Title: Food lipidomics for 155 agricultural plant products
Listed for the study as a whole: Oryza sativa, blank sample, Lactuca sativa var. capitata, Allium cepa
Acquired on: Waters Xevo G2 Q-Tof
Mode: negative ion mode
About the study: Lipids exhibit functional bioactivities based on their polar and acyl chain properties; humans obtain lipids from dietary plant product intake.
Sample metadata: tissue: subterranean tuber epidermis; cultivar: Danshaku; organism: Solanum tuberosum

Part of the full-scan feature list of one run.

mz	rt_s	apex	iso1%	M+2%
756.449	427	1.7e2	-	-
136.051	427	1.6e2	-	-
123.058	427	1.4e2	-	-
101.935	428	2.5e2	-	-
159.892	428	1.5e2	-	-
257.821	428	1.4e2	-	-
696.477	428	3.5e2	-	-
585.491	429	1.1e2	-	-
121.028	429	1.4e2	-	-
134.892	429	1.1e2	-	-
734.469	430	2.1e2	-	-
672.451	430	1.4e2	-	-
136.050	430	1.1e2	-	-
694.449	430	1.6e2	-	-
106.042	430	1.9e2	-	-
199.804	430	1.4e2	-	-
182.842	430	1.3e2	-	-
1446.939	430	1.2e2	-	-
189.862	430	1.1e2	-	-
670.448	430	1.5e2	-	-
110.037	430	1.1e2	-	-
697.465	431	3.3e2	-	-
146.964	431	2.8e2	-	-
673.468	431	1.2e2	-	-
318.724	431	2.3e2	-	-
1450.971	431	1.2e2	-	-
195.811	432	3.1e2	-	-
670.473	432	1.3e2	-	-
197.809	432	4.6e2	-	-
144.884	432	3.1e2	-	-
699.489	432	2.1e2	-	-
127.052	432	1.4e2	-	-
221.841	432	2.9e2	-	-
672.476	432	2.8e2	-	-
927.723	433	4.2e2	-	-
195.816	433	4.6e2	-	-
199.805	433	2.6e2	-	-
697.477	433	2.3e2	-	-
243.956	433	1.2e2	-	-
144.923	434	1.1e2	-	-
694.457	434	2.6e2	-	-
124.052	434	2.4e2	-	-
159.978	434	4.4e2	-	-
756.441	434	2.0e2	-	-
142.884	434	3.3e2	-	-
146.968	434	2.9e2	-	-
696.458	434	1.6e2	-	-
139.009	434	1.3e2	-	-
255.822	435	1.9e2	-	-
121.042	435	2.5e2	-	-
123.054	435	1.6e2	-	-
171.950	435	1.2e2	-	-
960.747	435	2.1e2	-	-
1447.963	435	1.9e2	-	-
958.725	435	5.0e2	50	-
101.936	435	2.1e2	-	-
109.042	436	3.2e2	-	-
160.050	436	1.2e2	-	-
672.472	436	2.9e2	-	-
142.882	436	2.4e2	-	-
156.984	436	1.8e2	-	-
255.829	436	1.6e2	-	-
119.027	436	1.6e2	-	-
299.203	437	5.6e2	-	-
191.022	437	2.2e2	-	-
485.287	437	1.7e2	-	-
130.043	437	1.7e2	-	-
322.714	438	4.7e2	-	-
146.968	438	3.3e2	-	-
187.941	438	2.7e2	-	-
673.487	438	1.2e2	-	-
959.742	438	2.4e2	-	-
231.929	438	1.6e2	-	-
733.447	438	1.3e2	-	-
929.746	439	4.5e2	-	-
199.800	439	2.4e2	-	-
159.979	439	1.9e2	-	-
919.736	439	1.4e2	-	-
146.962	439	2.0e2	-	-
109.040	440	4.5e2	-	-
195.812	440	2.8e2	-	-
670.458	440	1.5e2	-	-
197.807	440	4.4e2	-	-
263.894	440	1.7e2	-	-
160.887	440	1.3e2	-	-
757.459	440	1.2e2	-	-
694.465	440	2.9e2	-	-
144.881	440	2.8e2	-	-
182.858	440	1.4e2	-	-
299.198	441	4.4e2	-	-
318.715	441	1.2e2	-	-
697.465	441	4.5e2	-	-
320.717	441	3.8e2	-	-
931.711	441	3.6e2	-	-
137.007	441	1.8e2	-	-
672.470	441	4.7e2	-	-
958.726	442	1.4e2	-	-
243.898	442	2.8e2	-	-
802.545	442	1.9e2	-	-
130.043	443	1.2e2	-	-
696.481	443	3.9e2	-	-
696.471	443	4.9e2	-	-
199.800	443	1.5e2	-	-
756.450	443	2.4e2	-	-
245.892	443	1.8e2	-	-
324.715	443	1.7e2	-	-
121.039	443	1.5e2	-	-
109.041	444	4.6e2	-	-
694.450	444	2.4e2	-	-
219.846	444	3.3e2	-	-
144.883	444	3.6e2	-	-
693.455	444	4.2e2	43	-
197.807	445	4.2e2	-	-
139.005	445	1.4e2	-	-
931.713	445	3.1e2	-	-
182.836	445	1.3e2	-	-
221.840	445	3.6e2	-	-
696.461	445	2.3e2	-	-
672.473	446	4.9e2	-	-
322.718	446	2.3e2	-	-
698.487	446	1.2e2	-	-
243.897	446	3.0e2	-	-
121.035	446	3.0e2	-	-
148.053	446	1.8e2	-	-
136.051	446	1.6e2	-	-
693.446	447	3.3e2	-	-
191.018	447	2.4e2	-	-
697.486	447	2.3e2	-	-
195.808	447	4.8e2	-	-
199.805	448	2.2e2	-	-
101.931	448	1.6e2	-	-
144.879	448	3.7e2	-	-
146.880	448	1.7e2	-	-
160.841	448	1.6e2	-	-
197.809	448	5.5e2	-	-
123.058	448	2.2e2	-	-
137.033	448	1.2e2	-	-
288.752	448	1.2e2	-	-
121.042	449	3.5e2	-	-
219.846	449	3.9e2	-	-
693.448	449	3.5e2	-	-
322.721	449	3.2e2	-	-
972.746	449	3.4e2	-	-
191.861	449	1.1e2	-	-
144.884	450	3.3e2	-	-
139.007	450	1.3e2	-	-
146.963	450	1.7e2	-	-
672.467	450	4.1e2	-	-
257.824	450	2.7e2	-	-
102.931	450	1.6e2	-	-
994.780	450	2.0e2	-	-
947.736	451	3.3e2	-	-
159.975	451	1.8e2	-	-
148.053	451	1.6e2	-	-
169.877	451	1.3e2	-	-
935.729	451	1.5e2	-	-
123.051	451	1.5e2	-	-
122.035	451	1.3e2	-	-
934.738	452	3.9e2	-	-
669.466	452	2.6e2	-	-
972.746	452	3.7e2	97	-
146.965	452	2.6e2	-	-
144.880	452	2.5e2	-	-
137.032	452	1.3e2	-	-
156.978	452	1.4e2	-	-
933.734	453	3.9e2	-	-
696.471	453	3.8e2	-	-
669.447	453	3.7e2	-	-
221.840	453	2.1e2	-	-
601.478	453	1.7e2	-	-
159.978	453	3.0e2	-	-
961.755	453	2.5e2	-	-
485.284	454	1.5e2	-	-
324.713	454	2.5e2	-	-
936.745	454	1.4e2	-	-
960.756	454	2.6e2	-	-
195.807	455	2.2e2	-	-
182.838	455	2.2e2	-	-
936.727	455	1.4e2	-	-
138.021	455	3.0e2	-	-
673.475	455	1.9e2	-	-
180.863	455	1.3e2	-	-
146.962	455	3.7e2	-	-
144.883	455	2.9e2	-	-
148.049	456	2.5e2	-	-
134.035	456	1.5e2	-	-
123.056	456	1.6e2	-	-
756.448	456	1.4e2	-	-
187.939	456	1.2e2	-	-
159.977	457	2.2e2	-	-
130.038	457	2.0e2	-	-
146.880	457	1.5e2	-	-
318.714	457	1.8e2	-	-
322.734	457	1.6e2	-	-
430.640	458	1.1e2	-	-
320.716	458	4.1e2	-	-
699.498	458	3.2e2	-	-
931.707	458	2.5e2	-	-
322.716	458	5.2e2	-	-
669.456	458	2.7e2	-	-
139.003	458	1.9e2	-	-
121.039	458	1.5e2	-	-
243.904	458	1.4e2	-	-
182.837	459	1.4e2	-	-
148.052	459	1.4e2	-	-
221.848	459	3.6e2	-	-
216.884	459	2.7e2	-	-
146.966	460	2.2e2	-	-
694.449	460	1.6e2	-	-
162.838	460	1.2e2	-	-
129.941	460	1.1e2	-	-
189.859	460	2.3e2	-	-
136.051	460	2.1e2	-	-
106.039	461	1.5e2	-	-
102.932	461	1.7e2	-	-
146.878	461	1.6e2	-	-
146.969	461	1.4e2	-	-
107.024	461	1.2e2	-	-
299.203	461	4.7e2	-	-
101.933	461	1.4e2	-	-
322.714	461	4.6e2	-	-
971.801	461	3.0e2	-	-
197.810	462	5.5e2	-	-
430.627	462	3.8e2	-	-
961.744	462	2.6e2	-	-
986.783	462	2.5e2	-	-
943.757	462	1.3e2	-	-
144.881	462	2.6e2	-	-
732.440	462	1.4e2	-	-
123.052	462	1.2e2	-	-
961.761	463	3.7e2	-	-
669.447	463	2.8e2	-	-
144.884	463	4.2e2	-	-
219.848	463	4.2e2	-	-
146.966	463	3.0e2	-	-
199.805	463	3.0e2	-	-
109.042	463	4.2e2	-	-
124.052	463	1.5e2	-	-
944.757	463	1.3e2	-	-
987.764	464	3.6e2	-	-
221.841	464	3.3e2	-	-
107.024	464	2.1e2	-	-
162.838	464	3.5e2	-	-
123.058	464	2.0e2	-	-
320.723	464	4.6e2	-	-
109.039	464	4.4e2	-	-
181.935	465	2.1e2	-	-
195.810	466	4.0e2	-	-
949.765	466	1.5e2	-	-
974.766	466	4.0e2	-	-
243.904	466	3.7e2	-	-
245.949	466	1.6e2	-	-
299.203	466	5.1e2	-	-
142.883	466	2.4e2	-	-
157.936	466	1.4e2	-	-
146.881	466	1.1e2	-	-
693.448	467	2.9e2	-	-
864.698	467	1.5e2	-	-
199.800	467	1.4e2	-	-
958.773	467	5.6e2	-	-
221.845	467	2.2e2	-	-
862.686	467	5.5e2	-	-
948.748	467	3.0e2	-	-
756.445	467	1.8e2	-	-
144.925	467	1.4e2	-	-
197.808	468	5.0e2	-	-
863.682	468	5.4e2	-	-
199.806	468	3.1e2	-	-
322.712	468	1.8e2	-	-
300.207	468	1.3e2	-	-
694.447	468	2.0e2	-	-
255.820	469	4.2e2	-	-
947.742	469	3.2e2	-	-
116.025	469	1.2e2	-	-
191.020	469	1.1e2	-	-
669.458	469	4.0e2	-	-
670.437	469	1.8e2	-	-
106.041	469	1.8e2	-	-
863.699	470	3.9e2	-	-
669.443	470	2.3e2	-	-
862.688	470	4.1e2	-	-
136.051	470	2.3e2	-	-
123.055	470	1.6e2	-	-
1289.991	470	2.6e2	-	-
959.783	470	1.9e2	-	-
318.719	470	1.9e2	-	-
322.717	471	4.2e2	-	-
137.011	471	1.5e2	-	-
961.748	471	1.3e2	-	-
102.933	471	1.8e2	-	-
162.841	471	1.8e2	-	-
288.757	471	1.3e2	-	-
324.727	471	1.2e2	-	-
780.441	471	1.1e2	-	-
221.839	471	2.7e2	-	-
221.847	472	2.2e2	-	-
162.892	472	1.5e2	-	-
986.777	472	3.6e2	-	-
697.486	472	2.5e2	-	-
101.931	472	1.7e2	-	-
320.721	472	3.8e2	-	-
121.040	473	2.8e2	-	-
749.614	473	1.8e2	-	-
693.454	473	3.1e2	-	-
142.882	473	2.4e2	-	-
106.039	473	1.6e2	-	-
146.881	473	1.3e2	-	-
959.746	473	3.8e2	-	-
134.897	473	2.3e2	-	-
243.904	474	1.5e2	-	-
109.041	474	5.1e2	-	-
319.229	474	2.0e2	-	-
180.860	474	1.3e2	-	-
300.201	474	1.1e2	-	-
322.714	475	2.6e2	-	-
157.933	475	1.7e2	-	-
199.805	476	2.5e2	-	-
162.842	476	1.4e2	-	-
299.202	476	4.7e2	-	-
669.453	476	3.5e2	43	-
1000.778	476	1.1e2	-	-
144.883	476	5.2e2	-	-
324.718	476	2.1e2	-	-
973.766	476	2.4e2	-	-
223.836	476	2.0e2	-	-
221.841	477	2.1e2	-	-
962.755	477	1.4e2	-	-
148.047	477	1.2e2	-	-
671.465	477	5.3e2	-	-
695.472	477	4.7e2	-	-
243.899	477	2.0e2	-	-
124.050	477	1.2e2	-	-
197.807	477	4.2e2	-	-
136.051	477	1.6e2	-	-
146.967	478	4.2e2	-	-
195.810	478	5.1e2	-	-
693.448	478	4.0e2	-	-
983.784	479	4.2e2	-	-
144.880	479	4.0e2	-	-
984.801	479	3.6e2	-	-
300.204	479	1.3e2	-	-
120.057	479	1.3e2	-	-
219.849	480	3.6e2	-	-
989.779	480	2.7e2	-	-
195.814	480	2.8e2	-	-
142.882	480	2.6e2	-	-
106.040	480	2.2e2	-	-
110.035	480	1.2e2	-	-
672.471	481	3.0e2	-	-
123.061	481	2.2e2	-	-
221.841	481	1.9e2	-	-
961.765	481	4.8e2	-	-
182.838	481	1.9e2	-	-
197.808	481	4.2e2	-	-
321.901	481	1.3e2	-	-
669.455	481	2.9e2	-	-
199.806	482	2.7e2	-	-
231.939	482	2.8e2	-	-
221.838	483	3.0e2	-	-
734.449	483	2.0e2	-	-
142.877	483	1.8e2	-	-
672.463	483	2.6e2	-	-
324.715	483	1.4e2	-	-
159.978	483	1.4e2	-	-
245.951	484	2.0e2	-	-
127.046	484	1.8e2	-	-
144.883	484	3.0e2	-	-
255.822	484	2.3e2	-	-
694.457	484	2.2e2	-	-
695.470	484	5.3e2	-	-
974.765	484	1.7e2	-	-
121.044	484	1.4e2	-	-
324.708	485	2.8e2	-	-
693.447	485	3.8e2	-	-
221.843	485	2.0e2	-	-
758.456	485	1.2e2	-	-
1291.989	485	1.2e2	-	-
671.466	485	5.4e2	-	-
197.806	486	3.9e2	-	-
148.051	486	2.4e2	-	-
106.042	486	1.1e2	-	-
320.716	486	2.6e2	-	-
672.478	486	3.4e2	-	-
219.854	486	1.7e2	-	-
123.056	486	1.6e2	-	-
697.483	487	1.9e2	-	-
758.470	487	1.3e2	-	-
102.933	487	1.1e2	-	-
101.933	487	4.2e2	-	-
119.945	487	1.2e2	-	-
221.844	488	2.4e2	-	-
243.907	488	1.6e2	-	-
121.040	488	2.0e2	-	-
146.965	488	3.1e2	-	-
696.473	488	2.9e2	-	-
124.051	488	2.2e2	-	-
201.957	488	2.2e2	-	-
324.717	489	1.9e2	-	-
197.812	489	5.5e2	-	-
670.457	489	2.6e2	-	-
